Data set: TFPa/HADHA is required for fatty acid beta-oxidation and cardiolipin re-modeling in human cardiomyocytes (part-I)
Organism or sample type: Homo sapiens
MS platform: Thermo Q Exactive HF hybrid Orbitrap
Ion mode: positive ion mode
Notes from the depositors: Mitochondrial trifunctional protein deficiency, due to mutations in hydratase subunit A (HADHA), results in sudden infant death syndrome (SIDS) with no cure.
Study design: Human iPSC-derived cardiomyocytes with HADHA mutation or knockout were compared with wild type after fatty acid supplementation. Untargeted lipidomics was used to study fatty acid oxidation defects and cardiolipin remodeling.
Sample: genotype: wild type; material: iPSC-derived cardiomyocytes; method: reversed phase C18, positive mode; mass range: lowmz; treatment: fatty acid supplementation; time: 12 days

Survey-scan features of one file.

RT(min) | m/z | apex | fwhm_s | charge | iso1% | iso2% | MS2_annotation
5.42 | 727.547 | 2.7e6 | 4 | - | - | - |
5.43 | 579.534 | 1.8e7 | 4 | 1 | 42 | 9 | C37H71O4+
5.44 | 768.550 | 5.7e6 | 4 | 1 | 50 | - |
5.45 | 726.543 | 5.2e6 | 4 | - | - | - | C41H76NO7P [M+H]+
5.45 | 810.600 | 1.8e8 | 4 | 1 | 53 | 15 | C46H84NO8P [M+H]+
5.45 | 770.608 | 3.3e6 | 3 | 1 | 48 | 18 |
5.45 | 202.646 | 1.8e6 | 4 | 2 | 12 | - |
5.46 | 786.601 | 3.5e8 | 5 | 1 | 49 | 13 | C44H85NO8P+
5.46 | 149.023 | 1.4e7 | 7 | 1 | 8 | - | C8H5O3+
5.46 | 196.647 | 3.8e6 | 5 | - | - | - |
5.46 | 196.652 | 2.5e6 | 5 | 2 | 14 | - |
5.46 | 832.582 | 1.9e6 | 4 | 1 | 69 | - |
5.46 | 196.897 | 1.8e6 | 5 | - | - | - |
5.48 | 836.616 | 1.7e7 | 4 | 1 | 52 | 16 |
5.49 | 808.582 | 8.1e6 | 8 | 1 | 51 | - |
5.49 | 733.622 | 6.2e6 | 4 | 1 | 46 | 11 | C41H85N2O6P [M+H]+
5.49 | 520.509 | 2.4e6 | 4 | 1 | 41 | - |
5.49 | 738.543 | 2.3e6 | 4 | 1 | 38 | - |
5.49 | 692.522 | 2.1e6 | 4 | 1 | 38 | - |
5.49 | 149.023 | 1.5e7 | 3 | - | - | - | C8H5O3+
5.49 | 538.519 | 7.6e6 | 4 | 1 | 32 | 7 | Cer 34:1;O2, C34H67NO3 [M+H]+
5.49 | 794.568 | 5.3e6 | 4 | 1 | 57 | 18 | C45H81NO8P+
5.52 | 794.605 | 1.4e7 | 4 | 1 | 52 | - | PC O-38:5, C46H84NO7P [M+H]+
5.52 | 490.425 | 2.0e6 | 4 | 1 | 34 | - |
5.53 | 149.023 | 1.7e7 | 2 | - | - | - | C8H5O3+
5.54 | 726.543 | 5.7e6 | 4 | 1 | 40 | 14 |
5.54 | 768.589 | 1.9e6 | 4 | - | - | - |
5.56 | 812.616 | 2.3e7 | 7 | 1 | 49 | 15 | C46H87NO8P+
5.56 | 718.538 | 2.1e7 | 4 | 1 | 44 | 11 | PE 34:1, C39H76NO8P [M+H]+
5.56 | 163.133 | 3.2e6 | 80 | - | - | - |
5.59 | 149.023 | 1.9e7 | 7 | - | - | - | C8H5O3+
5.60 | 820.621 | 3.3e6 | 4 | 1 | 53 | - | C48H86NO7P [M+H]+
5.60 | 738.543 | 2.3e6 | 5 | - | - | - |
5.61 | 718.574 | 5.2e7 | 4 | 1 | 43 | - | C40H80NO7P [M+H]+
5.62 | 768.554 | 1.6e8 | 4 | 1 | 48 | 13 |
5.62 | 744.554 | 1.9e7 | 4 | - | - | - |
5.62 | 796.621 | 1.2e7 | 4 | 1 | 50 | 14 |
5.62 | 748.585 | 2.3e6 | 4 | 1 | 54 | - |
5.64 | 745.557 | 8.3e6 | 4 | 1 | 25 | 5 |
5.65 | 794.569 | 4.3e6 | 4 | 1 | 52 | - | C45H81NO8P+
5.65 | 790.531 | 3.3e6 | 5 | 1 | 51 | 13 |
5.66 | 744.590 | 7.5e7 | 5 | 1 | 46 | - |
5.68 | 766.572 | 4.5e6 | 4 | 1 | 38 | - |
5.69 | 742.573 | 1.9e6 | 4 | 1 | 44 | - |
5.70 | 720.591 | 5.2e7 | 4 | 1 | 43 | 11 | C40H83NO7P+
5.70 | 822.637 | 3.2e6 | 5 | 1 | 49 | 14 | C48H88NO7P [M+H]+
5.70 | 834.598 | 1.6e6 | 6 | 1 | 57 | - |
5.71 | 794.606 | 2.1e7 | 4 | 1 | 50 | - | PC O-38:5, C46H84NO7P [M+H]+
5.71 | 149.023 | 2.0e7 | 5 | - | - | - | C8H5O3+
5.71 | 774.600 | 5.5e6 | 4 | 1 | 50 | 12 |
5.71 | 131.162 | 2.0e6 | 4 | - | - | - |
5.72 | 812.616 | 5.1e7 | 4 | 1 | 50 | 14 | C46H87NO8P+
5.72 | 532.439 | 3.4e6 | 5 | 1 | 36 | 6 |
5.72 | 131.163 | 1.6e6 | 2 | - | - | - |
5.73 | 752.559 | 6.9e7 | 4 | 1 | 49 | 13 |
5.73 | 770.605 | 1.2e7 | 5 | 1 | 53 | - |
5.73 | 726.543 | 2.8e6 | 4 | 1 | 49 | 13 |
5.75 | 746.606 | 8.4e7 | 4 | 1 | 47 | 11 |
5.75 | 774.540 | 3.9e6 | 6 | 1 | 54 | - |
5.75 | 149.023 | 2.0e7 | 2 | - | - | - | C8H5O3+
5.75 | 838.632 | 4.4e6 | 6 | 1 | 49 | 15 |
5.75 | 842.590 | 2.7e6 | 5 | 1 | 61 | 20 |
5.77 | 768.588 | 3.3e6 | 3 | 1 | 51 | - |
5.78 | 778.574 | 5.5e6 | 5 | 1 | 45 | - | C45H80NO7P [M+H]+
5.80 | 796.621 | 4.9e6 | 6 | 1 | 52 | - |
5.80 | 301.141 | 3.2e6 | 8 | 1 | 17 | - |
5.80 | 676.528 | 2.0e6 | 5 | 1 | 40 | 10 |
5.82 | 149.023 | 2.0e7 | 6 | - | - | - | C8H5O3+
5.82 | 141.000 | 3.0e6 | 63 | - | - | - |
5.82 | 163.133 | 3.2e6 | 53 | - | - | - |
5.84 | 663.454 | 2.0e7 | 5 | 1 | 47 | 11 |
5.84 | 552.535 | 1.7e7 | 5 | 1 | 37 | 8 | Cer 35:1;O2, C35H69NO3 [M+H]+
5.84 | 750.558 | 1.6e7 | 4 | 1 | 51 | - |
5.84 | 680.480 | 9.5e6 | 5 | 1 | 43 | 11 |
5.84 | 574.517 | 6.5e6 | 5 | 1 | 36 | 8 |
5.84 | 764.574 | 6.4e6 | 5 | 1 | 57 | 17 |
5.84 | 534.524 | 5.5e6 | 5 | 1 | 39 | 6 | Cer 35:1;O2, C35H69NO3 [M+H-H2O]+
5.84 | 772.621 | 4.1e6 | 9 | 1 | 53 | 12 | PC O-36:2, C44H86NO7P [M+H]+
5.84 | 708.513 | 4.0e6 | 4 | 1 | 50 | 12 |
5.84 | 685.436 | 2.1e6 | 4 | 1 | 41 | 11 |
5.84 | 1126.045 | 1.7e6 | 3 | 1 | 71 | 25 |
5.86 | 724.525 | 3.0e6 | 3 | 1 | 42 | 11 |
5.87 | 794.569 | 1.6e6 | 4 | 1 | 55 | - |
5.88 | 702.543 | 3.1e7 | 4 | 1 | 43 | 11 | C39H77NO7P+
5.88 | 838.632 | 2.0e7 | 4 | 1 | 54 | 16 |
5.88 | 770.569 | 5.7e6 | 4 | 1 | 47 | 13 | C43H81NO8P+
5.88 | 550.628 | 2.4e6 | 4 | 1 | 49 | 10 |
5.89 | 812.616 | 6.2e6 | 4 | 1 | 54 | 14 | C46H87NO8P+
5.91 | 752.559 | 9.0e7 | 4 | 1 | 49 | 12 |
5.91 | 759.637 | 5.3e7 | 4 | 1 | 47 | 12 | C43H87N2O6P [M+H]+
5.91 | 785.653 | 9.9e6 | 4 | 1 | 48 | 13 | C45H90N2O6P+
5.92 | 149.023 | 2.2e7 | 5 | - | - | - | C8H5O3+
5.92 | 778.574 | 5.0e6 | 4 | 1 | 52 | 16 |
5.92 | 774.540 | 4.4e6 | 6 | 1 | 49 | - |
5.93 | 728.559 | 5.9e6 | 9 | 1 | 45 | 13 | C41H78NO7P [M+H]+
5.94 | 762.600 | 6.8e7 | 4 | 1 | 46 | 12 | PC 34:0, C42H84NO8P [M+H]+
5.96 | 784.583 | 4.4e6 | 4 | 1 | 41 | - | C42H84NNaO8P+
5.98 | 131.162 | 2.1e6 | 9 | - | - | - |
5.99 | 149.023 | 2.0e7 | 5 | - | - | - | C8H5O3+
6.00 | 811.668 | 1.7e7 | 4 | 1 | 51 | 15 | C47H92N2O6P+
6.00 | 796.621 | 3.0e6 | 4 | 1 | 49 | - |
6.00 | 833.651 | 2.8e6 | 4 | 1 | 49 | 16 | C47H91N2O6P [M+Na]+
6.01 | 788.616 | 1.6e8 | 5 | 1 | 49 | 13 | C44H87NO8P+
6.01 | 810.598 | 1.4e7 | 6 | 1 | 48 | - | C44H86NNaO8P+
6.07 | 814.632 | 1.5e7 | 4 | 1 | 50 | 16 | C46H88NO8P [M+H]+
6.07 | 796.585 | 9.3e6 | 4 | 1 | 52 | 14 | C45H83NO8P+
6.07 | 770.569 | 5.1e6 | 4 | 1 | 47 | 12 | PE 38:3, C43H80NO8P [M+H]+
6.10 | 131.162 | 2.2e6 | 6 | - | - | - |
6.13 | 634.540 | 4.7e6 | 4 | 1 | 38 | 11 |
6.13 | 639.496 | 4.0e6 | 4 | 1 | 37 | 9 |
6.13 | 149.023 | 2.3e7 | 6 | 1 | 8 | - | C8H5O3+
6.13 | 720.554 | 8.0e6 | 4 | 1 | 45 | 12 | PE 34:0, C39H78NO8P [M+H]+
6.13 | 742.536 | 2.1e6 | 4 | 1 | 41 | 11 |
6.16 | 566.551 | 6.5e6 | 4 | 1 | 42 | 9 | Cer 36:1;O2, C36H71NO3 [M+H]+
6.16 | 588.532 | 3.1e6 | 5 | 1 | 44 | 9 |
6.16 | 548.540 | 2.0e6 | 4 | 1 | 44 | - | Cer 36:1;O2, C36H71NO3 [M+H-H2O]+
6.19 | 660.556 | 2.5e6 | 5 | 1 | 45 | 12 | DG 38:5, C41H70O5 [M+NH4]+
6.20 | 131.162 | 2.1e6 | 5 | - | - | - |
6.22 | 746.570 | 1.4e7 | 5 | 1 | 46 | 12 |
6.22 | 754.574 | 6.7e6 | 5 | 1 | 44 | 13 | C43H81NO7P+
6.22 | 768.551 | 2.9e6 | 5 | 1 | 41 | - |
6.22 | 799.669 | 1.7e6 | 3 | 1 | 39 | 12 | SM 41:2;O2, C46H91N2O6P [M+H]+
6.23 | 149.023 | 2.4e7 | 9 | - | - | - | C8H5O3+
6.25 | 610.540 | 5.4e6 | 4 | 1 | 41 | 8 |
6.26 | 615.496 | 5.8e6 | 4 | 1 | 38 | 8 |
6.26 | 150.027 | 2.2e6 | 11 | - | - | - |
6.28 | 324.217 | 2.6e6 | 31 | - | - | - | C18H30NO4+
6.31 | 131.162 | 2.2e6 | 9 | - | - | - |
6.32 | 636.556 | 1.7e6 | 5 | 1 | 45 | - | DG 36:3, C39H70O5 [M+NH4]+
6.32 | 641.512 | 1.7e6 | 5 | 1 | 42 | 11 |
6.32 | 772.621 | 1.7e6 | 5 | 1 | 56 | - | PC O-36:2, C44H86NO7P [M+H]+
6.35 | 149.023 | 2.3e7 | 5 | - | - | - | C8H5O3+
6.35 | 748.621 | 3.6e6 | 5 | 1 | 48 | 12 | C42H87NO7P+
6.38 | 780.590 | 9.1e6 | 4 | 1 | 51 | 14 |
6.38 | 802.572 | 3.0e6 | 4 | 1 | 45 | 14 |
6.38 | 150.027 | 2.0e6 | 18 | - | - | - |
6.40 | 149.023 | 2.2e7 | 4 | - | - | - | C8H5O3+
6.45 | 301.141 | 9.2e6 | 16 | 1 | 18 | 2 |
6.45 | 413.266 | 2.3e6 | 16 | 1 | 29 | 4 |
6.51 | 149.023 | 2.3e7 | 8 | - | - | - | C8H5O3+
6.51 | 730.575 | 4.1e6 | 6 | 1 | 49 | 13 | C41H81NO7P+
6.52 | 131.162 | 2.3e6 | 19 | - | - | - |
6.54 | 835.666 | 1.5e7 | 6 | 1 | 53 | - | C47H93N2NaO6P+
6.56 | 813.684 | 1.1e8 | 5 | 1 | 52 | 15 | C47H94N2O6P+
6.56 | 837.672 | 2.2e6 | 6 | 1 | 20 | - |
6.56 | 798.601 | 2.0e6 | 4 | 1 | 42 | 10 | C45H85NO8P+
6.56 | 787.669 | 3.5e7 | 5 | 1 | 50 | 14 |
6.59 | 809.651 | 6.2e6 | 4 | 1 | 52 | 14 |
6.59 | 816.648 | 2.6e6 | 4 | 1 | 50 | 13 | C46H90NO8P [M+H]+
6.60 | 141.000 | 3.3e6 | 31 | 1 | 7 | 5 |
6.61 | 149.023 | 2.0e7 | 3 | - | - | - | C8H5O3+
6.65 | 548.504 | 4.1e7 | 4 | 1 | 39 | 8 | C35H66NO3+
6.65 | 475.415 | 2.9e6 | 4 | 1 | 37 | 8 |
6.65 | 553.459 | 2.6e6 | 4 | 1 | 33 | 9 |
6.65 | 576.536 | 2.3e6 | 5 | 1 | 44 | 11 |
6.70 | 150.027 | 2.0e6 | 5 | - | - | - |
6.71 | 591.496 | 4.2e6 | 4 | 1 | 40 | 10 |
6.71 | 586.540 | 1.9e6 | 4 | 1 | 41 | - | DG 32:0, C35H68O5 [M+NH4]+
6.74 | 149.023 | 2.3e7 | 4 | - | - | - | C8H5O3+
6.76 | 150.027 | 2.1e6 | 6 | 1 | 2 | - |
6.77 | 131.162 | 2.3e6 | 8 | - | - | - |
6.78 | 617.512 | 6.8e6 | 5 | 1 | 41 | 10 | C37H70NaO5+
6.78 | 612.556 | 6.6e6 | 4 | 1 | 42 | 9 | DG 34:1, C37H70O5 [M+NH4]+
6.79 | 662.572 | 9.3e6 | 4 | 1 | 48 | 11 | DG 38:4, C41H72O5 [M+NH4]+
6.79 | 667.527 | 9.3e6 | 5 | 1 | 44 | 11 |
6.85 | 638.572 | 2.0e6 | 5 | 1 | 41 | - | DG 36:2, C39H72O5 [M+NH4]+
6.85 | 149.023 | 2.1e7 | 2 | - | - | - | C8H5O3+
6.85 | 643.527 | 2.0e6 | 8 | 1 | 44 | 10 |
6.89 | 150.027 | 2.0e6 | 6 | 1 | 9 | - |
7.08 | 149.023 | 2.3e7 | 4 | - | - | - | C8H5O3+
7.20 | 149.023 | 2.4e7 | 4 | - | - | - | C8H5O3+
7.20 | 269.226 | 2.6e6 | 5 | 1 | 20 | - |
7.22 | 815.700 | 8.6e6 | 5 | 1 | 52 | 14 | C47H96N2O6P+
7.22 | 837.682 | 2.2e6 | 5 | 1 | 53 | 15 |
7.23 | 131.162 | 2.5e6 | 32 | - | - | - |
7.26 | 149.023 | 2.7e7 | 3 | 1 | 9 | - | C8H5O3+
7.30 | 141.000 | 3.0e6 | 24 | - | - | - |
7.34 | 131.162 | 2.6e6 | 8 | - | - | - |
7.35 | 149.023 | 2.5e7 | 14 | - | - | - | C8H5O3+
7.38 | 619.527 | 2.6e7 | 4 | 1 | 39 | 9 |
7.38 | 614.572 | 2.0e7 | 4 | 1 | 41 | 8 | DG 34:0, C37H72O5 [M+NH4]+
7.38 | 579.535 | 1.4e7 | 4 | 1 | 41 | 9 | C37H71O4+
7.38 | 150.027 | 2.2e6 | 16 | - | - | - |
7.42 | 163.133 | 3.2e6 | 43 | - | - | - |
7.46 | 647.459 | 6.6e6 | 4 | 1 | 46 | 11 |
7.47 | 649.633 | 3.3e6 | 5 | - | - | - |
7.47 | 671.614 | 2.8e6 | 5 | - | - | - |
7.47 | 630.619 | 1.9e6 | 5 | - | - | - |
7.49 | 648.629 | 6.5e6 | 5 | - | - | - | Cer 42:2;O2, C42H81NO3 [M+H]+
7.49 | 670.611 | 5.7e6 | 5 | - | - | - |
7.51 | 622.613 | 2.0e6 | 4 | 1 | 40 | - | Cer 40:1;O2, C40H79NO3 [M+H]+
7.51 | 624.629 | 1.9e6 | 4 | 1 | 43 | 9 |
7.52 | 644.595 | 1.8e6 | 4 | 1 | 45 | 11 |
7.54 | 149.023 | 2.6e7 | 6 | - | - | - | C8H5O3+
7.54 | 131.162 | 2.7e6 | 6 | - | - | - |
7.61 | 149.023 | 2.5e7 | 4 | - | - | - | C8H5O3+
7.61 | 131.162 | 2.5e6 | 5 | - | - | - |
7.72 | 150.027 | 2.2e6 | 10 | - | - | - |
7.75 | 269.226 | 3.4e7 | 6 | 1 | 21 | 2 |
7.75 | 149.023 | 2.5e7 | 7 | - | - | - | C8H5O3+
7.75 | 524.459 | 1.9e6 | 5 | 1 | 47 | 9 |
7.80 | 163.133 | 3.0e6 | 2 | - | - | - |
7.88 | 301.141 | 1.5e7 | 33 | 1 | 18 | - |
7.88 | 150.027 | 2.5e6 | 5 | - | - | - |
7.88 | 413.266 | 3.3e6 | 33 | - | - | - |
7.88 | 131.162 | 2.7e6 | 23 | 1 | 5 | - |
8.01 | 642.603 | 1.3e8 | 4 | 1 | 43 | 10 | DG 36:0, C39H76O5 [M+NH4]+
8.01 | 607.566 | 8.2e7 | 4 | 1 | 42 | 10 | C39H75O4+
8.01 | 341.305 | 1.1e7 | 4 | 1 | 26 | 3 | C21H41O3+
8.01 | 625.576 | 5.9e6 | 4 | 1 | 48 | 12 | C39H77O5+
8.01 | 663.532 | 2.4e6 | 6 | 1 | 44 | 12 |
8.01 | 670.638 | 2.3e6 | 6 | 1 | 43 | 12 |
8.01 | 669.614 | 2.2e6 | 4 | - | - | - |
8.01 | 712.681 | 2.2e6 | 6 | - | - | - |
8.01 | 726.697 | 2.0e6 | 6 | 1 | 51 | 14 |
8.02 | 647.558 | 5.0e7 | 5 | 1 | 44 | 10 |
8.04 | 149.023 | 2.8e7 | 8 | 1 | 9 | - | C8H5O3+
8.04 | 141.000 | 3.7e6 | 19 | - | - | - |
8.07 | 131.162 | 2.6e6 | 6 | - | - | - |
8.11 | 149.023 | 2.5e7 | 6 | - | - | - | C8H5O3+
8.11 | 163.133 | 3.3e6 | 20 | - | - | - |
8.15 | 650.645 | 2.2e6 | 4 | 1 | 48 | 13 | Cer 42:1;O2, C42H83NO3 [M+H]+
8.15 | 672.627 | 2.2e6 | 4 | 1 | 49 | 12 |
8.24 | 149.023 | 2.6e7 | 4 | - | - | - | C8H5O3+
8.24 | 131.162 | 2.7e6 | 8 | 1 | 6 | - |
8.28 | 149.023 | 2.7e7 | 3 | 1 | 9 | - | C8H5O3+
8.40 | 150.027 | 2.5e6 | 4 | - | - | - |
8.43 | 149.023 | 3.1e7 | 7 | - | - | - | C8H5O3+
8.43 | 301.141 | 1.6e7 | 46 | - | - | - |
8.43 | 269.226 | 6.0e6 | 5 | 1 | 23 | - |
8.43 | 163.133 | 3.4e6 | 3 | - | - | - |
8.45 | 131.162 | 2.8e6 | 15 | - | - | - |
8.55 | 149.023 | 2.7e7 | 7 | 1 | 10 | - | C8H5O3+
8.55 | 163.133 | 3.2e6 | 11 | - | - | - |
8.60 | 675.590 | 1.6e6 | 5 | 1 | 54 | 12 |
8.67 | 413.266 | 3.3e6 | 46 | - | - | - |
8.69 | 131.162 | 3.0e6 | 11 | - | - | - |
8.70 | 163.133 | 3.0e6 | 5 | - | - | - |
8.71 | 302.144 | 2.8e6 | 46 | - | - | - |
8.71 | 150.027 | 2.2e6 | 3 | - | - | - |
8.79 | 131.162 | 2.8e6 | 6 | - | - | - |
8.82 | 163.133 | 3.3e6 | 21 | - | - | - |
8.84 | 131.162 | 2.9e6 | 6 | - | - | - |
8.86 | 882.734 | 1.4e7 | 3 | 1 | 65 | 21 |
8.87 | 149.023 | 3.1e7 | 14 | 1 | 9 | - | C8H5O3+
8.89 | 141.000 | 3.4e6 | 37 | 1 | 8 | - |
8.90 | 599.503 | 9.1e6 | 7 | 1 | 41 | 9 |
8.93 | 150.027 | 2.7e6 | 3 | - | - | - |
9.03 | 131.162 | 3.0e6 | 11 | - | - | - |
9.06 | 149.023 | 3.1e7 | 7 | 1 | 9 | - | C8H5O3+
9.12 | 163.133 | 3.1e6 | 3 | - | - | - |
9.19 | 149.023 | 3.3e7 | 7 | - | - | - | C8H5O3+
9.20 | 141.000 | 3.1e6 | 39 | - | - | - |
9.22 | 149.023 | 3.2e7 | 5 | 1 | 9 | - | C8H5O3+
9.23 | 163.133 | 3.3e6 | 13 | - | - | - |
9.23 | 599.503 | 1.6e6 | 6 | 1 | 37 | - |
9.28 | 880.718 | 1.3e7 | 4 | 1 | 65 | 24 |
9.28 | 885.673 | 3.1e6 | 5 | 1 | 62 | 22 |
9.28 | 863.691 | 2.9e6 | 4 | 1 | 66 | 21 |
9.28 | 950.796 | 1.6e6 | 5 | 1 | 70 | 29 |
9.33 | 149.023 | 3.8e7 | 4 | 1 | 8 | - | C8H5O3+
9.39 | 150.027 | 2.6e6 | 2 | - | - | - |
9.41 | 149.023 | 3.3e7 | 15 | - | - | - | C8H5O3+
9.51 | 131.162 | 3.1e6 | 31 | - | - | - |
9.54 | 163.133 | 3.3e6 | 26 | - | - | - |
9.56 | 150.027 | 2.8e6 | 11 | - | - | - |
9.64 | 141.000 | 3.0e6 | 3 | - | - | - |
9.67 | 149.023 | 3.9e7 | 9 | 1 | 8 | - | C8H5O3+
9.67 | 413.266 | 4.3e6 | 62 | - | - | - |
9.72 | 150.027 | 2.5e6 | 5 | - | - | - |
9.75 | 149.023 | 3.0e7 | 2 | - | - | - | C8H5O3+
9.78 | 131.162 | 3.2e6 | 20 | - | - | - |
9.82 | 301.141 | 1.7e7 | 62 | 1 | 17 | 2 |
9.82 | 150.027 | 3.0e6 | 3 | 1 | 4 | - |
9.84 | 149.023 | 4.2e7 | 7 | 1 | 8 | - | C8H5O3+
9.86 | 896.770 | 2.5e6 | 5 | 1 | 65 | 23 |
9.88 | 922.786 | 2.3e6 | 6 | 1 | 73 | 27 | TG 56:7, C59H100O6 [M+NH4]+
9.91 | 149.023 | 3.4e7 | 3 | 1 | 8 | - | C8H5O3+
9.95 | 149.023 | 4.0e7 | 2 | 1 | 9 | - | C8H5O3+
10.00 | 149.023 | 3.2e7 | 6 | 1 | 9 | - | C8H5O3+
10.01 | 872.770 | 4.3e6 | 5 | 1 | 56 | 18 |
10.01 | 877.726 | 2.0e6 | 5 | 1 | 64 | 20 |
10.03 | 898.786 | 3.8e6 | 6 | 1 | 69 | 25 | TG 54:5, C57H100O6 [M+NH4]+
10.03 | 903.741 | 1.9e6 | 6 | 1 | 68 | 23 | C57H100O6 [M+Na]+
10.04 | 163.133 | 3.4e6 | 35 | - | - | - |
10.05 | 150.027 | 2.8e6 | 3 | 1 | 5 | - |
10.09 | 149.023 | 3.5e7 | 5 | 1 | 8 | - | C8H5O3+
10.15 | 149.023 | 3.1e7 | 4 | 1 | 9 | - | C8H5O3+
10.15 | 131.162 | 3.3e6 | 25 | - | - | - |
10.21 | 149.023 | 3.0e7 | 2 | - | - | - | C8H5O3+
10.23 | 950.817 | 2.8e6 | 8 | 1 | 78 | 29 | TG 58:7, C61H104O6 [M+NH4]+
10.23 | 872.770 | 4.7e6 | 4 | 1 | 58 | 20 |
10.24 | 898.786 | 8.8e6 | 4 | 1 | 64 | 23 |
10.24 | 924.801 | 6.0e6 | 9 | 1 | 66 | 27 | TG 56:6, C59H102O6 [M+NH4]+
10.24 | 903.741 | 3.8e6 | 4 | 1 | 58 | 19 |
10.24 | 929.757 | 2.4e6 | 10 | 1 | 64 | 20 | C59H102O6 [M+Na]+
10.24 | 877.726 | 1.9e6 | 5 | 1 | 65 | 20 |
10.26 | 149.023 | 3.2e7 | 5 | 1 | 9 | - | C8H5O3+
10.31 | 822.755 | 3.9e6 | 5 | 1 | 53 | 17 | TG 48:1, C51H96O6 [M+NH4]+
10.35 | 149.023 | 3.3e7 | 3 | - | - | - | C8H5O3+
10.36 | 853.726 | 4.9e6 | 5 | 1 | 61 | 19 |
10.36 | 918.848 | 2.0e6 | 4 | 1 | 54 | 18 |
10.37 | 848.770 | 2.0e7 | 4 | 1 | 57 | 18 | TG 50:2, C53H98O6 [M+NH4]+
10.37 | 944.864 | 2.3e6 | 4 | 1 | 64 | 26 |
10.37 | 149.023 | 3.1e7 | 2 | - | - | - | C8H5O3+
10.37 | 874.786 | 3.0e7 | 4 | 1 | 62 | 21 |
10.37 | 879.741 | 7.4e6 | 4 | 1 | 60 | 19 |
10.37 | 958.880 | 1.7e6 | 4 | 1 | 61 | 23 |
10.38 | 900.802 | 1.6e7 | 7 | 1 | 65 | 26 |
10.41 | 149.023 | 3.0e7 | 2 | 1 | 10 | - | C8H5O3+
10.41 | 905.757 | 4.4e6 | 8 | 1 | 70 | 24 |
10.46 | 150.027 | 2.9e6 | 7 | - | - | - |
10.48 | 131.162 | 3.4e6 | 15 | - | - | - |
10.53 | 149.023 | 3.5e7 | 14 | - | - | - | C8H5O3+
10.56 | 926.817 | 9.4e6 | 5 | 1 | 71 | 24 | TG 56:5, C59H104O6 [M+NH4]+
10.56 | 931.772 | 3.9e6 | 6 | 1 | 66 | 25 | C59H104O6 [M+Na]+
10.58 | 952.833 | 4.9e6 | 5 | 1 | 76 | 30 | TG 58:6, C61H106O6 [M+NH4]+
10.58 | 957.788 | 2.1e6 | 6 | 1 | 61 | 21 | C61H106NaO6+
10.58 | 163.133 | 3.3e6 | 24 | - | - | - |
10.62 | 413.266 | 2.8e6 | 17 | 1 | 25 | 4 |
10.63 | 131.162 | 3.5e6 | 8 | - | - | - |
10.65 | 150.027 | 3.2e6 | 16 | - | - | - |
10.69 | 141.000 | 3.4e6 | 10 | - | - | - |
10.70 | 829.725 | 2.3e6 | 4 | 1 | 52 | 17 |
10.71 | 850.786 | 5.2e7 | 4 | 1 | 59 | 19 |
10.71 | 824.770 | 1.5e7 | 3 | 1 | 52 | 16 |
10.71 | 855.741 | 7.6e6 | 4 | 1 | 56 | 18 |
10.71 | 920.864 | 3.6e6 | 4 | 1 | 72 | 22 |
10.71 | 934.879 | 2.0e6 | 4 | 1 | 62 | 24 |
10.74 | 876.802 | 5.6e7 | 5 | 1 | 61 | 21 | TG 52:2, C55H102O6 [M+NH4]+
10.74 | 881.757 | 7.2e6 | 6 | 1 | 61 | 19 | C55H102O6 [M+Na]+
10.74 | 369.351 | 6.3e6 | 4 | 1 | 31 | 6 | C27H45+
10.74 | 946.879 | 3.8e6 | 5 | 1 | 65 | 24 |
10.74 | 960.895 | 1.8e6 | 6 | - | - | - |
10.74 | 905.828 | 1.7e6 | 5 | - | - | - |
10.77 | 902.817 | 2.7e7 | 5 | 1 | 67 | 23 | TG 54:3, C57H104O6 [M+NH4]+
10.77 | 907.772 | 5.2e6 | 6 | 1 | 60 | - | C57H104O6 [M+Na]+
10.77 | 929.836 | 3.1e6 | 11 | 1 | 47 | 16 |
10.77 | 972.896 | 1.9e6 | 6 | 1 | 68 | 24 |
10.79 | 928.833 | 4.7e6 | 11 | - | - | - | TG 56:4, C59H106O6 [M+NH4]+
10.82 | 163.133 | 3.3e6 | 3 | - | - | - |
10.84 | 149.023 | 3.3e7 | 4 | - | - | - | C8H5O3+
10.84 | 163.133 | 3.1e6 | 3 | - | - | - |
10.85 | 933.789 | 1.9e6 | 10 | 1 | 58 | 17 | C59H106NaO6+
10.90 | 149.023 | 3.3e7 | 2 | 1 | 9 | - | C8H5O3+
10.90 | 869.833 | 7.4e6 | 4 | 1 | 61 | 19 |
10.91 | 874.788 | 2.7e6 | 4 | 1 | 55 | - |
10.94 | 163.133 | 3.3e6 | 8 | - | - | - |
10.95 | 954.848 | 2.8e6 | 7 | 1 | 61 | 28 | TG 58:5, C61H108O6 [M+NH4]+
10.97 | 149.023 | 3.5e7 | 5 | - | - | - | C8H5O3+
10.99 | 150.027 | 2.8e6 | 2 | - | - | - |
11.02 | 302.144 | 2.5e6 | 18 | 1 | 11 | - |
11.07 | 149.023 | 4.3e7 | 12 | 1 | 9 | - | C8H5O3+
11.07 | 857.757 | 2.3e6 | 5 | 1 | 55 | 19 |
11.11 | 878.817 | 1.7e7 | 5 | 1 | 58 | 19 | TG 52:1, C55H104O6 [M+NH4]+
11.11 | 852.802 | 7.5e6 | 5 | 1 | 58 | 17 |
11.11 | 948.895 | 1.7e6 | 6 | 1 | 58 | 27 |
11.12 | 904.833 | 1.3e7 | 5 | 1 | 67 | 24 | TG 54:2, C57H106O6 [M+NH4]+
11.12 | 883.773 | 3.6e6 | 6 | 1 | 57 | 21 | C55H104O6 [M+Na]+
11.12 | 909.788 | 3.2e6 | 7 | 1 | 63 | 19 | C57H106O6 [M+Na]+
11.13 | 930.848 | 3.9e6 | 6 | 1 | 72 | 27 |
11.15 | 163.133 | 3.4e6 | 11 | - | - | - |
11.21 | 367.336 | 8.3e6 | 3 | 1 | 30 | - |
11.21 | 722.681 | 2.9e6 | 4 | 1 | 56 | 18 |
11.22 | 149.023 | 3.8e7 | 3 | 1 | 9 | - | C8H5O3+
11.22 | 727.637 | 1.8e6 | 4 | 1 | 47 | 12 |
11.32 | 149.023 | 3.6e7 | 8 | 1 | 9 | - | C8H5O3+
11.32 | 163.133 | 3.4e6 | 20 | - | - | - |
11.34 | 141.000 | 3.4e6 | 36 | - | - | - |
11.39 | 301.141 | 1.4e7 | 25 | - | - | - |
11.39 | 413.266 | 3.3e6 | 25 | 1 | 27 | - |
11.40 | 149.023 | 3.6e7 | 3 | 1 | 9 | - | C8H5O3+
11.48 | 906.848 | 2.6e6 | 4 | 1 | 64 | 24 | TG 54:1, C57H108O6 [M+NH4]+
11.48 | 880.833 | 2.1e6 | 4 | 1 | 65 | 26 | TG 52:0, C55H106O6 [M+NH4]+
11.48 | 932.864 | 1.7e6 | 5 | 1 | 69 | 25 | TG 56:2, C59H110O6 [M+NH4]+
11.49 | 149.023 | 3.7e7 | 4 | - | - | - | C8H5O3+
11.49 | 380.279 | 3.9e6 | 211 | - | - | - | C22H38NO4+
11.52 | 131.162 | 3.6e6 | 58 | - | - | - |
11.54 | 149.023 | 3.8e7 | 4 | 1 | 9 | - | C8H5O3+
11.54 | 367.267 | 1.9e6 | 171 | - | - | - |
11.57 | 141.000 | 3.4e6 | 14 | - | - | - |
11.59 | 149.023 | 3.5e7 | 2 | - | - | - | C8H5O3+
11.59 | 729.652 | 1.8e7 | 7 | 1 | 54 | 17 |
11.59 | 707.671 | 2.2e6 | 5 | 1 | 62 | 12 |
11.59 | 181.176 | 1.6e6 | 4 | 2 | 16 | - |
11.60 | 369.352 | 9.4e8 | 4 | 1 | 30 | 4 | C27H45+
11.60 | 724.697 | 2.5e8 | 4 | 1 | 54 | 15 | CE 22:1, C49H86O2 [M+NH4]+
11.60 | 1076.014 | 9.6e6 | 4 | 1 | 79 | 34 |
11.60 | 161.132 | 6.0e6 | 4 | 1 | 14 | - | C12H17+
11.60 | 243.211 | 5.4e6 | 4 | 1 | 25 | - | C18H27+
11.60 | 147.117 | 4.1e6 | 4 | 1 | 12 | - | C11H15+
11.60 | 135.117 | 3.8e6 | 4 | 1 | 14 | - |
11.60 | 175.148 | 3.3e6 | 4 | 1 | 19 | - | C13H19+
11.60 | 257.226 | 2.8e6 | 4 | 1 | 29 | - |
11.60 | 181.171 | 2.6e6 | 4 | 2 | 12 | - |
11.60 | 386.378 | 2.3e6 | 4 | 1 | 34 | - |
11.60 | 189.164 | 2.2e6 | 4 | - | - | - |
11.60 | 203.179 | 2.2e6 | 5 | - | - | - |
11.60 | 287.273 | 2.1e6 | 4 | 1 | 15 | - |
11.60 | 259.242 | 2.0e6 | 4 | - | - | - |
